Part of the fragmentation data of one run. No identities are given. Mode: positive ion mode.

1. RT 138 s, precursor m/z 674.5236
strong (>30%): 674.530
medium (5-30%): 184.073 546.350 460.281 461.287 615.337
weak (<5%): 459.276 133.086 177.114 546.794 383.204 134.091 89.061 491.363 615.377 185.078 672.359 104.106 383.329 221.141 179.119 131.070 657.306 545.843 135.088 657.441 639.457 657.517

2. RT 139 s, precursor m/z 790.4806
strong (>30%): 790.490 754.464
medium (5-30%): 184.073 524.371 525.378 772.480 526.376
weak (<5%): 732.441 530.377 531.377 772.515 674.435 532.395 546.348 546.375 688.462 773.475 471.304 547.362 730.491 185.077 506.361 730.439 712.448 773.499 562.332 758.451 758.495

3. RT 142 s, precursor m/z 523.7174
strong (>30%): 184.074 506.360
medium (5-30%): 104.108 341.305 125.000
weak (<5%): 86.098 258.110 447.287 166.063 60.084

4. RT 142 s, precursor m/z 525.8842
strong (>30%): 184.074 507.364
medium (5-30%): 185.076 104.108 125.000 342.309 105.111 86.098 508.365
weak (<5%): 523.697 186.078 166.062 448.291 258.110 60.083 341.306 87.101 259.113 126.003

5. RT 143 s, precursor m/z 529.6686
strong (>30%): 470.308 511.370 471.302 184.074 186.076 185.076
medium (5-30%): 104.106 187.083 341.304 426.278 527.684 188.082 160.018 509.364 427.275 124.999 186.090 105.111 130.012 127.005 346.295
weak (<5%): 86.095 511.345

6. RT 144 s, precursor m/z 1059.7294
strong (>30%): 1059.722
medium (5-30%): 1048.734 1047.729 1049.738 524.371
weak (<5%): 525.378 546.349 547.350 104.107 526.378 487.276 967.600 538.391 506.359 536.374 184.074

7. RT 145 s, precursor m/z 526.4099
strong (>30%): 184.074 508.366 185.077 186.078 104.108
medium (5-30%): 105.111 524.688 343.311 125.000
weak (<5%): 86.098 449.293 506.361 342.309 341.305 106.113 259.113 166.063 260.115 258.111 87.101 60.083 524.371 127.004

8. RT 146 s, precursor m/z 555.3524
strong (>30%): 538.351 555.356 184.072
medium (5-30%): 520.339 522.350 104.108 440.275 299.110 312.113 370.147
weak (<5%): 523.363 368.173 256.089 299.122 466.296 433.140 356.072 258.104 312.128 538.193 520.368 238.083 384.168 539.420 523.377 522.365 438.278 468.273

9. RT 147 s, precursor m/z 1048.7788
strong (>30%): 524.369 525.373
medium (5-30%): 1045.366 628.473 184.073 506.359 507.363 627.470
weak (<5%): 539.388 538.384

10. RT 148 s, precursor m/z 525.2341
strong (>30%): 507.363 184.073 185.077 104.108
medium (5-30%): 342.309 105.111 523.693 125.000 86.098 448.290 258.110
weak (<5%): 341.305 166.063 506.361 259.113 60.084 87.101 163.016 126.003 447.287

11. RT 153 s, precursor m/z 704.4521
strong (>30%): 704.445
medium (5-30%): 184.074 686.445 581.237 644.310
weak (<5%): 662.322 525.173 541.222 637.302 645.356 525.196 672.406 524.368 546.359 644.346 521.385 637.326 262.075 469.125 645.398 496.335 541.195 702.172

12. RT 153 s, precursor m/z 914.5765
strong (>30%): 914.571
medium (5-30%): 659.283 896.551 184.074
weak (<5%): 878.552 637.310 854.590 860.544 782.484 546.351 856.559 897.413 773.422 632.349 856.506 896.611 855.532 842.531 856.593

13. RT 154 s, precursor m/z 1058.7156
strong (>30%): 1058.722 917.967
medium (5-30%): 637.301 524.373 1023.450 422.349 930.978 184.075 526.374 660.294 550.371
weak (<5%): 826.516 599.823 422.279 654.328 638.313 1048.715 546.343 659.282 562.330 405.288 525.378 739.963 703.260 421.237 776.440 1047.753 1041.445

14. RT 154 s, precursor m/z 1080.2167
strong (>30%): 1080.214 550.387
medium (5-30%): 532.270 870.550 533.279 531.266 548.296 637.297 549.297 1073.742
weak (<5%): 638.324 531.289 1020.525 444.289 525.373 869.559 868.551 637.334 546.349 532.376 532.299 184.072 119.083 263.137 957.504 863.557 818.542 443.250

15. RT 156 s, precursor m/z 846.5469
strong (>30%): 846.548
medium (5-30%): 828.533 184.073
weak (<5%): 810.526 784.549 478.329 792.510 637.313 634.404 843.849

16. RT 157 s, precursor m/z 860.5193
strong (>30%): 860.527
medium (5-30%): 824.504 842.532 184.073
weak (<5%): 828.549 646.404 660.413 806.502 828.517 637.305 646.430 689.419 806.544

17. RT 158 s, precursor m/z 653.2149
strong (>30%): 637.308 184.073
medium (5-30%): 581.247 636.289 525.182 185.078 186.076 580.223
weak (<5%): 635.295 524.157 636.327 635.270 124.996 187.076 638.314

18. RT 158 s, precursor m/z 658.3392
strong (>30%): 641.317 585.254
medium (5-30%): 658.342 584.254 640.316
weak (<5%): 529.193 583.250 528.184 339.031 638.299 396.096 527.194 184.072 639.318 395.088

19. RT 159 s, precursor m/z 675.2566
strong (>30%): 675.262
medium (5-30%): 184.073
weak (<5%): 185.075

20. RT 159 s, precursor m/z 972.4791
strong (>30%): 637.305 654.332
medium (5-30%): 581.243 972.485 638.315
weak (<5%): 525.182 655.339 582.249 635.261

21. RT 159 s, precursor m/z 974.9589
strong (>30%): 637.305 974.969 638.309 639.311 659.290 640.316
medium (5-30%): 581.242 654.332 655.336 656.336 582.247 641.318 583.249 657.338
weak (<5%): 525.185 584.258 966.444 658.337 526.188 660.285 393.089 642.327

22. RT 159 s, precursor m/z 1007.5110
strong (>30%): 637.303 724.407
medium (5-30%): 654.329 581.244 638.312 725.415 1007.514 354.340 659.282
weak (<5%): 88.113 990.657 947.522 582.241 990.628 737.273 735.295 639.332 724.469 724.350 664.404 371.236 947.486 947.545 583.256 968.964 655.334 635.262 319.303

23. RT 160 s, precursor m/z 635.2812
strong (>30%): 184.073 635.281 185.078
medium (5-30%): 579.232 337.023 86.106

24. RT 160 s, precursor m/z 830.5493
strong (>30%): 830.553
medium (5-30%): 812.546 184.073
weak (<5%): 791.908 800.421 794.532 637.307 638.310 794.556 656.782 712.459 753.252 799.936 639.321 581.236 735.276 582.249 791.413 560.373 695.341 792.428 656.292 654.325 532.284

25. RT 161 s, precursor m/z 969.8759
strong (>30%): 659.288 648.423 637.306 643.309 660.287
medium (5-30%): 661.320 638.307 951.599 654.336 651.304 649.450 909.569 644.306 581.258 184.070 934.587 651.375
weak (<5%): 651.867 639.314 952.522 952.579 649.432 662.325 659.240 651.793 649.406 524.380 184.077

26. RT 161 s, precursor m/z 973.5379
strong (>30%): 637.304 638.309 639.313 654.332
medium (5-30%): 655.336 581.243 582.247 656.339
weak (<5%): 583.249 525.181 526.184 640.314 635.264 636.260

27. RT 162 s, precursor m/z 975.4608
strong (>30%): 637.304 975.462 638.307 659.287
medium (5-30%): 660.289 639.311 654.328 581.241 655.336 640.313 582.245 656.336
weak (<5%): 641.317 966.946 583.248 657.340 525.182 584.249 658.343 661.290 526.182 642.323 660.423 677.299

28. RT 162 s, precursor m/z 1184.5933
strong (>30%): 531.274 1184.598
medium (5-30%): 548.300 637.304 397.200
weak (<5%): 654.329 411.180 119.086 307.118 263.127

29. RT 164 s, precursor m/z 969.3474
strong (>30%): 659.284 648.414 637.307 651.309
medium (5-30%): 638.307 643.297 640.311 654.334 639.323 581.256 655.336 952.558 661.331 184.068 644.319 939.478 643.333 660.283 582.249 661.309 656.496 642.304 939.536
weak (<5%): 960.461 951.564 951.608 909.551 660.294

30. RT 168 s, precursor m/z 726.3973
strong (>30%): 184.073 88.113
medium (5-30%): 667.339 608.389 89.118 638.304 666.281 531.274 709.368 553.255 606.325 543.359 709.454
weak (<5%): 369.349 562.311 195.034 608.412 724.075 724.121 666.374 656.790 637.290

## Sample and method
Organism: Rattus norvegicus
Study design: Plasma metabolomics of high and low capacity running rats fed ad libitum or calorie restricted (40%) for one year. Animals were sampled fed or fasted. The aim is to link caloric restriction effects to intrinsic oxidative capacity.
Treatment: ad libitum feeding
Feeding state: Fed
Material: plasma
Method: reversed phase LC-QTOF
Time: 52 weeks of diet
Genotype: low capacity runner
Dataset: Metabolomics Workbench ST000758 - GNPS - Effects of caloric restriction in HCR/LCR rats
